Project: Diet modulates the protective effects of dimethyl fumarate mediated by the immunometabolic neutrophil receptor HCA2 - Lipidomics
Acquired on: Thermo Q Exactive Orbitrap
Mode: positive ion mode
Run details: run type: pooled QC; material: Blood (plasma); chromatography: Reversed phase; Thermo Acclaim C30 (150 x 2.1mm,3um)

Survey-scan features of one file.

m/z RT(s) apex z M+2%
765.6018 1048 4.3e6 1 15
781.5774 1048 5.2e5 - -
919.6879 1048 3.2e5 - -
848.6947 1050 9.4e5 1 -
791.6165 1050 3.7e5 1 -
760.6452 1052 3.6e6 1 13
851.6991 1052 1.3e6 - -
808.7002 1052 4.5e5 - -
829.7162 1053 6.1e6 1 14
912.7649 1053 1.7e6 1 -
698.6257 1053 6.2e5 - -
905.8755 1053 6.1e5 - -
599.5026 1053 6.0e5 1 -
939.7879 1053 4.6e5 1 -
843.7011 1053 4.1e5 - -
826.7110 1053 3.2e5 - -
896.7063 1053 2.9e5 - -
774.6376 1053 2.7e5 - -
1372.1204 1055 6.3e6 1 39
757.5547 1055 5.5e6 1 -
879.7424 1055 5.4e6 1 15
853.7272 1055 4.4e6 1 18
725.6389 1055 2.5e6 - -
726.6345 1055 2.2e6 1 -
893.5285 1055 1.7e6 1 -
1424.1310 1055 1.3e6 1 -
886.7473 1055 1.3e6 1 -
1357.3229 1055 1.2e6 - -
825.5414 1055 1.2e6 1 -
747.5239 1055 1.1e6 1 30
961.5192 1055 1.0e6 1 -
774.5438 1055 8.5e5 - -
962.7532 1055 8.5e5 1 -
975.5341 1055 8.3e5 - -
339.0323 1055 7.3e5 2 -
339.2831 1055 6.7e5 - -
771.5678 1055 6.4e5 - -
1029.5028 1055 6.3e5 1 -
1314.1366 1055 6.1e5 1 -
740.6749 1055 5.5e5 - -
1176.8542 1055 5.3e5 - -
858.6931 1055 5.2e5 - -
883.4996 1055 5.1e5 - -
910.5202 1055 4.9e5 - -
789.6210 1055 3.8e5 - -
860.7322 1055 3.8e5 - -
907.5444 1055 3.7e5 - -
1043.5215 1055 3.5e5 - -
984.7359 1055 3.5e5 - -
1560.2952 1055 3.3e5 - -
755.6513 1055 3.1e5 - -
740.5212 1055 3.0e5 - -
301.7478 1055 2.5e5 - -
573.4869 1055 2.3e5 - -
832.6777 1055 2.3e5 - -
282.2781 1055 2.1e5 - -
1377.2072 1058 6.9e6 1 41
994.3289 1058 5.4e6 1 80
919.7342 1058 4.9e6 1 -
914.7792 1058 3.8e6 1 -
893.7195 1058 3.6e6 1 -
888.7637 1058 2.1e6 1 -
634.6476 1058 1.8e6 - -
856.7141 1058 1.3e6 1 -
689.5185 1058 1.1e6 1 -
988.7724 1058 7.2e5 1 -
999.3265 1058 6.2e5 - -
689.6180 1058 5.7e5 - -
1097.4924 1058 4.7e5 - -
689.6479 1058 4.2e5 - -
904.7145 1058 4.0e5 1 -
897.7128 1058 3.6e5 - -
862.7462 1058 3.1e5 - -
1142.8218 1058 2.9e5 - -
411.3460 1060 5.5e6 - -
731.5570 1060 3.2e6 1 19
628.3732 1060 2.3e6 1 -
906.7173 1060 1.1e6 - -
1399.1387 1060 1.1e6 - -
465.3932 1060 9.5e5 1 -
783.5716 1060 9.2e5 1 -
693.6044 1060 6.2e5 - -
1403.2235 1060 6.0e5 1 -
966.8070 1060 4.6e5 - -
597.4871 1060 4.5e5 - -
836.6517 1060 4.1e5 - -
827.7155 1060 3.5e5 - -
627.5340 1060 3.3e5 - -
935.7101 1060 3.1e5 - -
1339.2063 1063 1.5e6 1 -
1298.1416 1063 1.1e6 1 -
1272.1282 1063 1.1e6 1 44
1014.7889 1063 2.5e5 - -
638.6441 1066 2.2e6 1 12
660.6260 1066 1.9e6 1 -
631.5630 1066 1.1e6 1 -
608.6332 1066 1.0e6 - -
788.6533 1066 6.7e5 1 -
1128.3154 1066 6.1e5 1 -
812.6762 1066 5.8e5 - -
